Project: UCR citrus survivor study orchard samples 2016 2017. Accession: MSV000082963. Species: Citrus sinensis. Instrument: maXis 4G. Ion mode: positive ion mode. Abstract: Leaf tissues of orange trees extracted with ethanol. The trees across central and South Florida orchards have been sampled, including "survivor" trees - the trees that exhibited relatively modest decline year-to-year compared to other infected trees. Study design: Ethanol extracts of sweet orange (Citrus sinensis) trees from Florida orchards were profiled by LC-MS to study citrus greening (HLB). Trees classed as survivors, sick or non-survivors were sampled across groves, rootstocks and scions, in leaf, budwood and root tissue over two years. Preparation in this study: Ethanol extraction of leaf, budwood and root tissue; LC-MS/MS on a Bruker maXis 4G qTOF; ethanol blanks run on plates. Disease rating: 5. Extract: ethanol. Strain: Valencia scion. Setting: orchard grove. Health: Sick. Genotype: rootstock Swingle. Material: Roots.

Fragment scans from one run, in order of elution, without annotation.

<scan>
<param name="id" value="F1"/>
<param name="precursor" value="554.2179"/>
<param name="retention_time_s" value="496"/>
<mz_array>554.219 537.215 536.204 533.318 340.123 339.104 338.104 325.095 311.108 310.105 308.093 284.053 280.057 267.057</mz_array>
<intensity_array>100 3 6 4 2 2 13 2 3 17 2 3 2 2</intensity_array>
</scan>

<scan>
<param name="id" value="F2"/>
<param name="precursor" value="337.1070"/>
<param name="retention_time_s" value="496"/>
<mz_array>337.106 332.991 313.174 298.974 277.028 234.149 215.059 213.011 209.026 197.053 109.101 97.993 97.059 81.072</mz_array>
<intensity_array>100 7 7 8 8 15 10 8 7 7 12 7 7 13</intensity_array>
</scan>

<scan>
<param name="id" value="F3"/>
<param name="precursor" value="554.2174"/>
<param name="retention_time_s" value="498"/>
<mz_array>554.218 536.210 535.224 339.105 338.103 313.142 310.107 288.084 287.074 286.069 271.091 268.169 267.055 258.076</mz_array>
<intensity_array>100 7 13 5 19 5 12 7 4 21 4 5 4 27</intensity_array>
</scan>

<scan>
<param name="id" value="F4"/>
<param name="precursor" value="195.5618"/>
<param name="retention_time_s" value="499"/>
<mz_array>193.058 191.030 184.055 181.051 179.050 174.968 173.175 173.052 170.039 161.037 155.062 143.026 129.074 115.955</mz_array>
<intensity_array>100 13 17 15 28 13 11 11 68 33 17 22 11 13</intensity_array>
</scan>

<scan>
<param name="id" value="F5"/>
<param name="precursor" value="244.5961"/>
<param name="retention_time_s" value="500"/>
<mz_array>242.098 233.089 222.083 219.074 211.075 210.073 201.065 191.048 189.056 182.041 173.033 155.030 153.035 131.049</mz_array>
<intensity_array>30 10 13 20 9 100 6 29 17 49 7 6 6 5</intensity_array>
</scan>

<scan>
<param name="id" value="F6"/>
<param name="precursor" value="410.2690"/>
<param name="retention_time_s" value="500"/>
<mz_array>410.270 385.158 384.655 364.148 342.208 336.110 327.107 300.069 248.130 181.068 180.066 164.070 121.028 86.024</mz_array>
<intensity_array>100 4 5 3 3 3 4 2 7 3 49 11 7 2</intensity_array>
</scan>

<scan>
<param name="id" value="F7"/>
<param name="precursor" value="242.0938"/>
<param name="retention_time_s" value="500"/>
<mz_array>242.094 224.087 219.078 210.073 201.070 200.198 195.051 191.048 189.055 182.042 181.016 177.042 153.074 144.033</mz_array>
<intensity_array>39 16 31 100 24 24 28 35 21 69 16 19 18 12</intensity_array>
</scan>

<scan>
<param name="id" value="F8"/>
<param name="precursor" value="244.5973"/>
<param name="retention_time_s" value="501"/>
<mz_array>243.096 242.089 233.084 222.082 219.078 210.074 201.068 191.046 189.055 182.041 173.035 153.039 131.044 121.107</mz_array>
<intensity_array>13 13 13 16 51 100 23 40 27 76 11 11 9 9</intensity_array>
</scan>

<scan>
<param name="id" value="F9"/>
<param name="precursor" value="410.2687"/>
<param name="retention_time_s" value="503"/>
<mz_array>410.267 389.310 387.100 383.988 349.140 342.204 327.163 308.910 257.163 181.070 180.065 164.070 121.027 107.082</mz_array>
<intensity_array>100 3 5 3 3 3 3 3 3 6 64 5 10 4</intensity_array>
</scan>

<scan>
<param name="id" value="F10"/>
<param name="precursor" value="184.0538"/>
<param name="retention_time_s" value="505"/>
<mz_array>177.973 170.040 161.035 159.963 155.976 152.031 149.035 142.099 137.975 129.063 125.985 124.034 113.964 84.961</mz_array>
<intensity_array>47 69 100 44 60 47 44 47 38 38 47 51 45 38</intensity_array>
</scan>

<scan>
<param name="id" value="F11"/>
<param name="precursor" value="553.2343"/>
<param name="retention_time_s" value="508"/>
<mz_array>553.232 535.227 338.099 289.091 288.089 287.072 286.071 268.163 259.079 258.074 250.160 218.099 202.090 194.098</mz_array>
<intensity_array>100 20 7 7 22 16 79 8 8 33 12 5 6 5</intensity_array>
</scan>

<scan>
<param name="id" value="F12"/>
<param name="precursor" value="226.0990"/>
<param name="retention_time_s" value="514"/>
<mz_array>214.061 213.049 212.085 211.076 201.058 189.053 187.074 187.039 185.095 185.058 181.953 175.038 158.067 147.048</mz_array>
<intensity_array>100 77 44 56 41 40 48 41 36 64 32 83 45 72</intensity_array>
</scan>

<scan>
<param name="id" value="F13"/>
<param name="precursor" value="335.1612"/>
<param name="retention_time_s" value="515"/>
<mz_array>333.264 312.119 310.106 308.902 297.895 273.741 260.873 251.015 213.066 204.996 190.167 136.012 111.095 81.071</mz_array>
<intensity_array>65 63 86 70 72 100 60 65 72 63 77 65 77 65</intensity_array>
</scan>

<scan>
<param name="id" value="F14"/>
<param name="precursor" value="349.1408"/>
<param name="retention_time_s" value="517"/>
<mz_array>349.138 332.170 325.219 324.033 319.163 317.701 306.185 273.156 271.150 203.018 201.101 195.050 177.044 159.034</mz_array>
<intensity_array>100 11 12 14 18 14 18 11 14 14 13 18 11 16</intensity_array>
</scan>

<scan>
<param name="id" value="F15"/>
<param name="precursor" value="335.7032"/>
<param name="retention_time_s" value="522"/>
<mz_array>315.190 315.129 305.894 303.689 302.675 290.902 249.099 231.035 197.254 195.100 194.067 180.019 138.091 95.083</mz_array>
<intensity_array>78 57 100 71 67 57 63 55 61 90 69 63 63 57</intensity_array>
</scan>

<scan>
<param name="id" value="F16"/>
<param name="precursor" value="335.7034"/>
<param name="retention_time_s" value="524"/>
<mz_array>315.172 312.930 305.158 293.676 291.896 243.104 233.066 191.047 187.119 177.038 150.060 137.097 133.102 95.083</mz_array>
<intensity_array>49 41 42 100 39 37 67 35 48 62 38 41 56 68</intensity_array>
</scan>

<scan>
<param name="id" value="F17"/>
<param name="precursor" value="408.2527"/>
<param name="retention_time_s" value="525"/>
<mz_array>408.253 353.177 247.114 246.113 246.060 230.115 221.203 188.077 187.074 180.063 152.069 147.067 121.026 86.024</mz_array>
<intensity_array>100 3 17 72 4 6 3 5 16 9 4 7 8 8</intensity_array>
</scan>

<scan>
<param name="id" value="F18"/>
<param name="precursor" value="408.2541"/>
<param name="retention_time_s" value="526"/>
<mz_array>408.250 396.208 387.205 386.075 368.217 368.090 246.114 230.117 187.075 164.070 147.068 139.055 121.029 105.035</mz_array>
<intensity_array>100 9 13 7 11 7 66 11 19 10 7 8 13 9</intensity_array>
</scan>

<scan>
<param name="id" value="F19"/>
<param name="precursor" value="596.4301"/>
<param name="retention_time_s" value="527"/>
<mz_array>596.429 573.309 545.311 538.403 537.390 501.249 494.343 493.327 435.321 309.254 266.153 196.114 135.081 100.075</mz_array>
<intensity_array>100 6 4 9 35 4 4 8 4 3 5 3 4 5</intensity_array>
</scan>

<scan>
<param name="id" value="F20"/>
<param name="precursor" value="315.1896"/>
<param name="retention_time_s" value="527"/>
<mz_array>313.256 313.141 305.188 294.675 294.175 258.089 257.082 257.056 215.034 195.049 187.146 149.061 141.025 121.102</mz_array>
<intensity_array>29 100 32 19 30 24 38 20 27 25 16 25 17 17</intensity_array>
</scan>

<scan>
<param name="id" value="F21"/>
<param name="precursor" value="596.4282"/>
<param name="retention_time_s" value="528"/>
<mz_array>596.427 573.306 546.314 545.316 538.399 537.398 501.263 494.333 493.327 417.316 229.161 225.173 135.113 83.048</mz_array>
<intensity_array>100 8 3 6 9 23 6 5 8 5 3 3 3 4</intensity_array>
</scan>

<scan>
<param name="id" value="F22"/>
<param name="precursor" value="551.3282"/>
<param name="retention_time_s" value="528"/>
<mz_array>549.312 537.393 483.346 453.337 435.321 363.273 258.076 251.164 250.158 235.135 234.127 221.116 185.131 133.100</mz_array>
<intensity_array>11 11 13 10 10 8 11 25 100 6 7 6 6 6</intensity_array>
</scan>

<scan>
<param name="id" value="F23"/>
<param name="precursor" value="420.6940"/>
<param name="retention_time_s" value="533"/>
<mz_array>420.696 419.177 418.695 418.192 411.181 410.691 410.194 409.688 409.185 400.687 400.181 394.168 333.142 251.077</mz_array>
<intensity_array>6 4 5 30 3 4 20 52 100 4 14 3 3 3</intensity_array>
</scan>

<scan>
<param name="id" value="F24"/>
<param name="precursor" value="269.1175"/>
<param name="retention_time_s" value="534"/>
<mz_array>260.110 258.098 248.115 246.105 237.097 228.090 224.955 219.085 209.064 202.059 200.057 193.067 164.074 153.038</mz_array>
<intensity_array>79 13 13 26 84 100 14 30 20 12 19 24 12 12</intensity_array>
</scan>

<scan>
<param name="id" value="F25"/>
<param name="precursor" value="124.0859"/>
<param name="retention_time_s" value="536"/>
<mz_array>124.085 113.965 102.968 102.946 84.957 83.060</mz_array>
<intensity_array>100 6 6 8 12 5</intensity_array>
</scan>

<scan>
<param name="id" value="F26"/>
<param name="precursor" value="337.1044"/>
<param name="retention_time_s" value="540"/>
<mz_array>337.102 319.682 315.100 307.213 303.189 301.863 300.085 285.169 275.198 266.205 251.150 217.045 121.050 103.078</mz_array>
<intensity_array>100 11 12 11 15 9 9 15 12 13 11 10 12 10</intensity_array>
</scan>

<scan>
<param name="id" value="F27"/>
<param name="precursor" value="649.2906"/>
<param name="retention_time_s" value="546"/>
<mz_array>649.295 605.254 603.254 349.128 341.122 340.114 339.107 338.102 310.105 310.071 280.169 266.154 234.127 229.090</mz_array>
<intensity_array>100 12 22 10 14 48 11 44 47 15 15 11 8 10</intensity_array>
</scan>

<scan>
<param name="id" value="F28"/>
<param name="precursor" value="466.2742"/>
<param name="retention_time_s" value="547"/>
<mz_array>466.274 464.319 300.061 299.061 251.164 250.157 235.134 234.130 226.040 225.044 223.063 220.112 194.093 183.041</mz_array>
<intensity_array>22 10 5 6 13 100 11 12 5 11 7 8 7 5</intensity_array>
</scan>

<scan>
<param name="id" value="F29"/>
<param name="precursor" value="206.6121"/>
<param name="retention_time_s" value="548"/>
<mz_array>205.104 204.109 195.103 186.098 183.102 181.105 164.103 163.033 150.095 122.031 119.080 118.972 84.959 79.056</mz_array>
<intensity_array>6 100 33 20 7 10 11 6 6 5 8 6 6 5</intensity_array>
</scan>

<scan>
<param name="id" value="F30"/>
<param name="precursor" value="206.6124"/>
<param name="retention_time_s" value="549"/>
<mz_array>204.109 196.107 195.816 195.103 186.097 173.109 172.098 164.106 147.093 147.000 128.983 110.972 93.071 81.069</mz_array>
<intensity_array>100 5 5 33 10 9 10 7 5 6 4 9 4 7</intensity_array>
</scan>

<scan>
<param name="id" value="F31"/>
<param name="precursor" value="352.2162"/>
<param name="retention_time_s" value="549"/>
<mz_array>352.216 350.143 333.238 213.118 204.110 195.104 186.099 181.106 173.108 164.105 128.984 123.114 107.084 95.084</mz_array>
<intensity_array>100 5 10 6 30 18 5 5 5 4 4 5 5 6</intensity_array>
</scan>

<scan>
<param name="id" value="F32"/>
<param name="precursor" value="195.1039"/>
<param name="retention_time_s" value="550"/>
<mz_array>195.102 193.060 177.066 170.117 170.043 161.037 160.105 160.053 152.056 145.098 141.090 135.041 128.966 110.972</mz_array>
<intensity_array>68 49 16 15 30 100 24 15 15 15 16 23 15 24</intensity_array>
</scan>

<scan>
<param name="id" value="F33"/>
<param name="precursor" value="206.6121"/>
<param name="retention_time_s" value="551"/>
<mz_array>205.091 204.819 204.109 195.105 186.097 181.108 168.104 146.996 133.101 128.984 124.073 93.071 93.032 81.069</mz_array>
<intensity_array>4 6 100 67 11 7 6 5 4 7 6 4 5 6</intensity_array>
</scan>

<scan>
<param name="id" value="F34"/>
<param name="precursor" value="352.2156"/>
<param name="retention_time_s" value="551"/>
<mz_array>352.219 350.266 350.140 291.207 251.059 234.860 232.124 206.113 204.106 195.109 163.101 128.984 126.107 95.086</mz_array>
<intensity_array>100 20 19 13 12 12 26 14 19 24 12 15 11 20</intensity_array>
</scan>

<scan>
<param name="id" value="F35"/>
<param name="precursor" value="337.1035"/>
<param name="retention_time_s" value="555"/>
<mz_array>337.104 335.257 332.692 322.899 316.889 315.211 315.112 308.147 306.299 295.895 278.907 237.160 210.128 200.814</mz_array>
<intensity_array>100 18 13 10 12 14 28 12 14 18 12 10 11 16</intensity_array>
</scan>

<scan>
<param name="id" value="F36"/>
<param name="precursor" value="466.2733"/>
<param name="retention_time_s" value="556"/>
<mz_array>466.275 464.267 415.115 409.204 339.293 337.274 316.199 252.168 251.160 250.159 241.124 234.129 201.088 183.042</mz_array>
<intensity_array>100 7 5 4 10 4 4 6 11 95 4 8 5 5</intensity_array>
</scan>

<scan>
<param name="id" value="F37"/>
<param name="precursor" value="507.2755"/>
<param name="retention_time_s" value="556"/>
<mz_array>507.270 483.170 429.686 415.103 345.133 329.138 283.102 281.085 273.080 271.055 259.102 243.065 229.047 219.029</mz_array>
<intensity_array>100 22 14 23 14 19 18 16 16 17 17 15 16 13</intensity_array>
</scan>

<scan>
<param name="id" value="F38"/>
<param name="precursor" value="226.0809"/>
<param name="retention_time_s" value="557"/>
<mz_array>221.149 213.053 212.070 211.081 203.063 191.054 187.072 185.068 184.988 182.041 176.051 169.051 161.969 129.994</mz_array>
<intensity_array>67 37 100 33 62 32 29 35 29 33 31 34 45 29</intensity_array>
</scan>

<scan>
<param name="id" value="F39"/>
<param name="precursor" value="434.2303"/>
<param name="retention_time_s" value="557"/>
<mz_array>434.230 376.175 367.165 366.169 353.651 343.139 342.140 334.138 333.368 333.140 242.118 203.024 174.052 146.062</mz_array>
<intensity_array>100 16 12 31 20 14 68 13 11 15 26 11 15 14</intensity_array>
</scan>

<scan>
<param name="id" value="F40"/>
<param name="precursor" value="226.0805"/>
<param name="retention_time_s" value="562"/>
<mz_array>214.064 213.054 212.137 212.080 205.126 203.065 194.064 189.058 188.968 175.036 169.067 167.024 149.012 131.001</mz_array>
<intensity_array>14 15 100 13 16 36 15 18 15 33 13 32 42 33</intensity_array>
</scan>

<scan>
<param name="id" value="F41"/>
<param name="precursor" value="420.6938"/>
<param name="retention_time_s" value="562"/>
<mz_array>366.149 350.130 350.088 342.132 341.316 341.123 341.062 333.118 332.115 329.106 313.151 312.104 301.100 257.081</mz_array>
<intensity_array>4 29 3 4 4 100 3 6 31 3 5 3 3 6</intensity_array>
</scan>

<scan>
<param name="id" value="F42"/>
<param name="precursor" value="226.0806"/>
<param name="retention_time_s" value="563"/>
<mz_array>214.056 212.132 212.069 207.922 204.136 175.036 173.929 167.024 149.014 145.098 143.047 131.050 131.002 121.063</mz_array>
<intensity_array>38 48 61 39 36 100 37 46 48 36 38 34 92 36</intensity_array>
</scan>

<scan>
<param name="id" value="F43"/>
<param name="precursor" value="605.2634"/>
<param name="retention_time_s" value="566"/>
<mz_array>605.264 588.254 587.253 390.142 345.245 340.116 339.106 338.104 311.112 310.110 310.078 264.086 250.164 234.123</mz_array>
<intensity_array>97 17 50 8 12 22 17 100 9 31 9 6 15 11</intensity_array>
</scan>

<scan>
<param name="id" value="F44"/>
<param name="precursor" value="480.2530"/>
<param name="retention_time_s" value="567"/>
<mz_array>478.237 424.189 318.221 318.155 269.078 253.177 252.173 251.069 250.160 239.076 206.995 197.120 196.113 168.080</mz_array>
<intensity_array>10 38 19 9 22 42 100 34 12 13 11 27 27 19</intensity_array>
</scan>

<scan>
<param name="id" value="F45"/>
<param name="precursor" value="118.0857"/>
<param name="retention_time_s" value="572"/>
<mz_array>118.086 94.943</mz_array>
<intensity_array>100 4</intensity_array>
</scan>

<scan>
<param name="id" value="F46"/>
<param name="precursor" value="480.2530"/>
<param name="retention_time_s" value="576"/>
<mz_array>480.253 425.194 424.190 318.224 302.084 253.179 252.174 250.157 213.051 197.116 196.111 184.111 182.097 181.089</mz_array>
<intensity_array>35 18 57 11 4 20 100 5 9 8 44 10 6 16</intensity_array>
</scan>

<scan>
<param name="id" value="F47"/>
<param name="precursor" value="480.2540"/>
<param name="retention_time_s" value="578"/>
<mz_array>480.261 478.226 424.193 353.311 311.133 295.137 269.080 252.175 251.066 250.193 206.102 197.120 196.107 181.087</mz_array>
<intensity_array>69 17 43 20 53 21 29 100 61 18 21 26 52 21</intensity_array>
</scan>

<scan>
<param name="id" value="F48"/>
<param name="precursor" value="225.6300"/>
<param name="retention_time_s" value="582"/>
<mz_array>214.121 213.055 205.160 205.116 202.981 201.040 196.111 193.011 182.121 161.995 155.981 148.086 116.000 104.958</mz_array>
<intensity_array>79 8 8 100 7 8 30 6 8 7 5 7 10 6</intensity_array>
</scan>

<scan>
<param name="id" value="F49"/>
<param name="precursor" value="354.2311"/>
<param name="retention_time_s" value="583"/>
<mz_array>354.231 352.360 335.262 314.761 295.127 232.134 214.126 205.117 196.112 174.115 128.986 117.071 110.975 82.071</mz_array>
<intensity_array>100 4 4 3 4 3 7 14 10 6 5 3 3 4</intensity_array>
</scan>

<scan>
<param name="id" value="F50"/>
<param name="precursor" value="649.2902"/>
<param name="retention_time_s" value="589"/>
<mz_array>649.291 420.148 390.098 362.104 340.116 338.102 325.097 324.083 310.182 310.106 310.065 284.054 280.171 196.111</mz_array>
<intensity_array>100 14 6 4 26 29 8 8 6 12 7 6 8 8</intensity_array>
</scan>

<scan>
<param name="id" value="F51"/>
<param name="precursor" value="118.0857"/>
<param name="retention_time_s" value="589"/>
<mz_array>118.086 96.994</mz_array>
<intensity_array>100 6</intensity_array>
</scan>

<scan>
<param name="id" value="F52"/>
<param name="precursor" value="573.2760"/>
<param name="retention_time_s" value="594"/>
<mz_array>573.276 519.368 518.866 324.122 308.094 251.161 250.160 236.139 235.138 234.123 227.181 220.111 211.138 86.095</mz_array>
<intensity_array>9 4 7 15 4 13 100 4 22 10 4 14 4 10</intensity_array>
</scan>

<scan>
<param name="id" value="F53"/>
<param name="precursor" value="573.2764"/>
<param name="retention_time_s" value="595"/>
<mz_array>519.363 518.864 462.336 324.223 324.124 308.092 251.162 250.159 235.134 234.128 227.175 211.148 120.080 86.096</mz_array>
<intensity_array>12 14 6 10 15 7 16 100 12 6 13 10 7 30</intensity_array>
</scan>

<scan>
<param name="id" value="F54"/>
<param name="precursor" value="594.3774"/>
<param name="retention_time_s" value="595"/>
<mz_array>594.379 580.880 580.380 537.346 523.839 467.301 424.755 415.748 411.256 410.755 359.207 354.214 350.229 337.223</mz_array>
<intensity_array>100 1 2 1 2 3 1 2 1 3 2 2 1 1</intensity_array>
</scan>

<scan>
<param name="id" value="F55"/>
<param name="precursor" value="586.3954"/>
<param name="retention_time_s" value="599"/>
<mz_array>586.399 583.703 572.904 572.395 562.301 530.878 391.027 387.264 330.178 281.695 227.191 168.076 120.080 86.096</mz_array>
<intensity_array>71 14 22 32 12 13 13 14 13 12 15 15 14 100</intensity_array>
</scan>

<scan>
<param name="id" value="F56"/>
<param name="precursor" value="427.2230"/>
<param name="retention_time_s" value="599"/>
<mz_array>427.228 382.214 381.208 360.118 337.280 314.154 313.145 297.164 288.926 267.271 259.091 253.903 208.120 196.110</mz_array>
<intensity_array>100 9 19 8 7 7 24 6 7 9 12 7 7 6</intensity_array>
</scan>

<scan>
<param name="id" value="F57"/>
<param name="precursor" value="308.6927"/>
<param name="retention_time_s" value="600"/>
<mz_array>306.187 297.682 297.186 295.685 295.183 294.681 286.178 270.164 265.173 257.147 217.086 189.044 175.110 156.005</mz_array>
<intensity_array>21 24 100 23 56 99 22 22 25 32 26 22 21 26</intensity_array>
</scan>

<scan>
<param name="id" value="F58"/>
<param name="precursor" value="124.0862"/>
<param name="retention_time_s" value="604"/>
<mz_array>124.086 124.041 123.093 123.043</mz_array>
<intensity_array>100 3 10 6</intensity_array>
</scan>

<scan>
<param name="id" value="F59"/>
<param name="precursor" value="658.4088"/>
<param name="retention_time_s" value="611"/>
<mz_array>658.409 563.205 376.250 375.247 307.147 306.146 266.156 224.105 210.126 196.110 182.094 181.089 180.083 168.081</mz_array>
<intensity_array>100 4 13 54 8 62 14 5 5 30 5 21 12 7</intensity_array>
</scan>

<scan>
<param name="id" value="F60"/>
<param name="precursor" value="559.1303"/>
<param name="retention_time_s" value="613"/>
<mz_array>559.131 557.311 555.614 538.267 508.479 373.089 371.101 357.057 322.875 301.056 300.056 299.057 288.908 147.924</mz_array>
<intensity_array>100 2 2 2 2 3 2 2 1 1 2 2 2 1</intensity_array>
</scan>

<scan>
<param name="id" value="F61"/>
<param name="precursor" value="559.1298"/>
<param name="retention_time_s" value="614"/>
<mz_array>559.132 546.003 505.101 442.225 374.093 373.110 357.069 301.060 299.069 287.172 286.011 225.042 156.989 130.098</mz_array>
<intensity_array>100 3 3 2 3 2 3 4 4 3 3 6 3 2</intensity_array>
</scan>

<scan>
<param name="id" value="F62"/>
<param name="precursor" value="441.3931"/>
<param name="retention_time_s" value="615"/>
<mz_array>441.393 423.325 370.118 359.253 341.232 314.289 212.914 187.022 173.102 158.968 149.130 97.098 83.085 79.054</mz_array>
<intensity_array>100 5 5 9 5 5 5 5 6 5 5 8 6 6</intensity_array>
</scan>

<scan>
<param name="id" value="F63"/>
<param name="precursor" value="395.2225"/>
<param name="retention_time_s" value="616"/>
<mz_array>395.218 393.206 367.218 365.170 339.222 339.161 337.214 337.178 308.144 307.131 259.138 241.093 235.109 229.088</mz_array>
<intensity_array>100 9 8 7 16 9 14 11 8 9 8 10 7 9</intensity_array>
</scan>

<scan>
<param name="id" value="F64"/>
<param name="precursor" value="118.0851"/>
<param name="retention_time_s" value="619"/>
<mz_array>118.087 117.979 117.955 116.972</mz_array>
<intensity_array>100 12 5 17</intensity_array>
</scan>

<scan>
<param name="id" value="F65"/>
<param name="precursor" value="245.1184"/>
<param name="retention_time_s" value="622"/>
<mz_array>245.119 221.147 221.123 218.046 213.147 213.080 210.915 210.069 199.043 190.175 189.057 189.020 131.046 81.072</mz_array>
<intensity_array>100 26 14 13 16 13 13 26 12 10 91 11 18 12</intensity_array>
</scan>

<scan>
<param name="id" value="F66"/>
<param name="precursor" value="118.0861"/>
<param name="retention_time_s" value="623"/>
<mz_array>118.087 117.982 117.961 117.063 116.970</mz_array>
<intensity_array>100 4 17 6 14</intensity_array>
</scan>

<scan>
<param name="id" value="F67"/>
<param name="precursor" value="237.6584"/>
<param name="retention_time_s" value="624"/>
<mz_array>226.153 226.130 222.080 217.847 217.146 178.134 170.070 167.017 153.078 149.009 148.959 131.004 98.975 85.099</mz_array>
<intensity_array>61 14 9 22 100 9 9 14 9 34 10 51 13 9</intensity_array>
</scan>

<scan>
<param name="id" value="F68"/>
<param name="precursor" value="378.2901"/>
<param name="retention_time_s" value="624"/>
<mz_array>378.289 360.251 359.314 359.249 356.250 342.307 342.239 341.305 341.235 313.144 267.270 245.160 223.052 112.027</mz_array>
<intensity_array>100 8 8 22 7 8 7 8 6 11 12 12 6 5</intensity_array>
</scan>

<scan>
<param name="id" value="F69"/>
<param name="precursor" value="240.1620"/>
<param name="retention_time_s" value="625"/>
<mz_array>237.056 234.948 229.155 226.149 217.868 217.147 217.113 167.024 166.103 149.012 131.000 109.105 97.099 96.088</mz_array>
<intensity_array>7 11 7 100 7 37 11 52 6 50 23 7 15 9</intensity_array>
</scan>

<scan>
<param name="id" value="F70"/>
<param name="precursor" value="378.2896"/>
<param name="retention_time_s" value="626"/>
<mz_array>378.290 359.323 359.244 342.309 342.235 341.307 341.237 325.151 323.226 313.146 267.271 223.046 97.102 95.082</mz_array>
<intensity_array>100 10 25 8 10 11 14 7 7 23 11 8 6 6</intensity_array>
</scan>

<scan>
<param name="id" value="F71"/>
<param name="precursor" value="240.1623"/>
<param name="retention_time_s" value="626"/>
<mz_array>227.147 226.153 218.142 217.786 217.148 217.015 210.919 198.205 197.983 167.023 155.081 149.012 148.989 131.000</mz_array>
<intensity_array>8 100 11 8 59 9 8 8 9 49 8 27 8 15</intensity_array>
</scan>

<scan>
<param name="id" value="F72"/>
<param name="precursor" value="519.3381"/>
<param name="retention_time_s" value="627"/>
<mz_array>519.340 497.284 328.214 266.155 260.149 253.177 252.174 250.159 197.115 196.113 184.117 182.092 181.090 168.079</mz_array>
<intensity_array>8 4 4 16 5 21 100 6 8 21 4 5 12 10</intensity_array>
</scan>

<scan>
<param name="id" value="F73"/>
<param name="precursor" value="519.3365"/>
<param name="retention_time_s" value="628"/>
<mz_array>517.328 435.419 299.726 266.155 253.178 252.175 252.112 251.157 197.117 196.112 183.102 182.097 181.090 180.081</mz_array>
<intensity_array>4 3 3 7 21 100 3 3 4 17 4 5 10 5</intensity_array>
</scan>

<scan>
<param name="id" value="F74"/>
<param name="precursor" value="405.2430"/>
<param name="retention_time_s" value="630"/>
<mz_array>405.241 403.195 379.465 368.347 343.166 244.106 243.101 242.087 230.106 228.073 227.071 212.080 211.075 197.061</mz_array>
<intensity_array>100 7 5 5 6 13 38 5 6 6 15 5 8 6</intensity_array>
</scan>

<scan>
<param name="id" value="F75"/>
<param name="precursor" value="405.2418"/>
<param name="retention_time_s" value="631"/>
<mz_array>405.242 304.115 244.102 243.099 227.068 213.054 200.908 200.091 198.065 197.056 188.115 187.035 168.060 162.146</mz_array>
<intensity_array>100 3 6 36 7 9 3 3 4 4 3 4 3 4</intensity_array>
</scan>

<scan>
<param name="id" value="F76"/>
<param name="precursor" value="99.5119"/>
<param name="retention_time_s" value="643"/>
<mz_array>98.008 97.030 97.011 89.002 79.013 74.935</mz_array>
<intensity_array>94 40 100 40 37 25</intensity_array>
</scan>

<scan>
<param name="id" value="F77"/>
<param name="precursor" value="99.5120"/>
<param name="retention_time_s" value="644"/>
<mz_array>99.513 97.008 96.007 88.022</mz_array>
<intensity_array>52 100 19 17</intensity_array>
</scan>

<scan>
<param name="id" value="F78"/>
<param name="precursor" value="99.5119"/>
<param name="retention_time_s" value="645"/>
<mz_array>98.006 97.006 96.013 88.005</mz_array>
<intensity_array>22 100 28 39</intensity_array>
</scan>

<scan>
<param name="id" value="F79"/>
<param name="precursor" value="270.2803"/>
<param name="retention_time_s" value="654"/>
<mz_array>270.281 250.955 236.164 229.093 227.269 220.039 214.047 201.865 196.229 173.985 162.930 140.076 100.080 85.098</mz_array>
<intensity_array>100 11 9 13 10 10 11 14 11 8 11 9 18 11</intensity_array>
</scan>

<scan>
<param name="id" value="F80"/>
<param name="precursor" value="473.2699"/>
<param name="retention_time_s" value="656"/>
<mz_array>473.269 418.205 417.206 314.142 313.144 259.097 258.082 257.079 244.122 243.105 215.072 203.035 173.098 129.066</mz_array>
<intensity_array>61 6 18 8 100 17 9 17 5 8 6 8 4 5</intensity_array>
</scan>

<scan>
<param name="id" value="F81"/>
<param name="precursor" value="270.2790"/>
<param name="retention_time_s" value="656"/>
<mz_array>270.275 262.814 251.203 242.884 149.128 134.049 109.087 97.102 93.060 90.974 84.088</mz_array>
<intensity_array>100 9 6 7 10 7 7 10 6 4 8</intensity_array>
</scan>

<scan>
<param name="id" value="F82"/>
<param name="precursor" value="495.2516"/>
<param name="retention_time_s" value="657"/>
<mz_array>495.252 493.355 469.812 387.255 380.807 336.131 335.129 335.074 277.107 265.087 260.936 229.082 213.108 208.060</mz_array>
<intensity_array>100 6 8 7 7 21 22 5 6 7 5 8 6 5</intensity_array>
</scan>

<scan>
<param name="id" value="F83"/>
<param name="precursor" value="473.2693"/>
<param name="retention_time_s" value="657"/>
<mz_array>473.267 418.204 403.193 314.146 313.144 312.869 273.917 271.093 259.099 257.082 245.081 227.067 203.033 161.134</mz_array>
<intensity_array>97 11 13 25 100 10 9 14 23 12 13 11 13 20</intensity_array>
</scan>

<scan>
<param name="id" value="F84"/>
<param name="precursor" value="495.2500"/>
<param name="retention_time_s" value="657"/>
<mz_array>495.250 491.720 448.849 378.820 336.121 335.123 265.082 261.066 251.160 235.134 229.071 221.109 172.023 109.101</mz_array>
<intensity_array>100 12 16 13 25 76 15 13 12 16 14 12 12 12</intensity_array>
</scan>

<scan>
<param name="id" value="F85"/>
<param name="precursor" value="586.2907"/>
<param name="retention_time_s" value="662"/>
<mz_array>586.293 519.721 518.454 470.173 444.167 405.198 404.188 403.188 403.144 399.370 340.844 322.831 285.063 231.006</mz_array>
<intensity_array>100 4 3 3 3 6 17 61 5 3 3 3 4 3</intensity_array>
</scan>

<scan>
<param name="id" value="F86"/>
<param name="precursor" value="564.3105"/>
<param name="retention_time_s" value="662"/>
<mz_array>564.311 382.215 381.206 374.809 353.215 339.158 328.186 325.143 297.128 283.097 257.079 241.054 183.098 80.053</mz_array>
<intensity_array>34 24 100 3 4 15 3 11 3 4 3 3 5 3</intensity_array>
</scan>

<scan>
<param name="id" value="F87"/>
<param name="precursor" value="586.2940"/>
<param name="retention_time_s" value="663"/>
<mz_array>586.291 584.197 583.432 578.016 532.580 494.668 472.740 404.184 403.277 403.188 337.157 251.067 234.035 113.109</mz_array>
<intensity_array>100 5 4 5 5 6 6 15 6 53 5 5 5 6</intensity_array>
</scan>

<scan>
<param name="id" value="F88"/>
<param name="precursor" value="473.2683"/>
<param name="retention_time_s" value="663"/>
<mz_array>471.251 443.753 417.204 314.148 314.075 313.313 313.145 311.073 259.096 257.081 212.997 203.034 161.133 109.099</mz_array>
<intensity_array>9 8 21 27 8 10 100 8 25 45 8 25 9 8</intensity_array>
</scan>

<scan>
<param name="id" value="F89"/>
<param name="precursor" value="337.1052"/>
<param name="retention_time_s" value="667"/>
<mz_array>337.103 335.105 322.807 308.874 299.312 299.079 298.309 298.253 297.176 290.895 261.034 256.257 229.080 160.115</mz_array>
<intensity_array>52 10 6 7 4 5 100 5 5 5 6 5 6 4</intensity_array>
</scan>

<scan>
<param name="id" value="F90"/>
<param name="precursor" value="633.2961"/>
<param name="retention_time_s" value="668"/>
<mz_array>633.297 589.257 588.257 587.253 547.222 340.116 339.105 338.102 310.107 251.161 250.158 235.133 234.125 233.124</mz_array>
<intensity_array>100 4 15 52 3 5 15 65 31 4 23 3 4 3</intensity_array>
</scan>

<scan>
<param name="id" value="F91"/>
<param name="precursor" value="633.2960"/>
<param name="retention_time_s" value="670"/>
<mz_array>633.292 590.268 589.270 588.259 587.259 376.115 341.117 340.112 339.102 338.102 310.106 252.170 250.155 234.127</mz_array>
<intensity_array>79 20 29 9 46 8 10 10 22 100 30 12 21 13</intensity_array>
</scan>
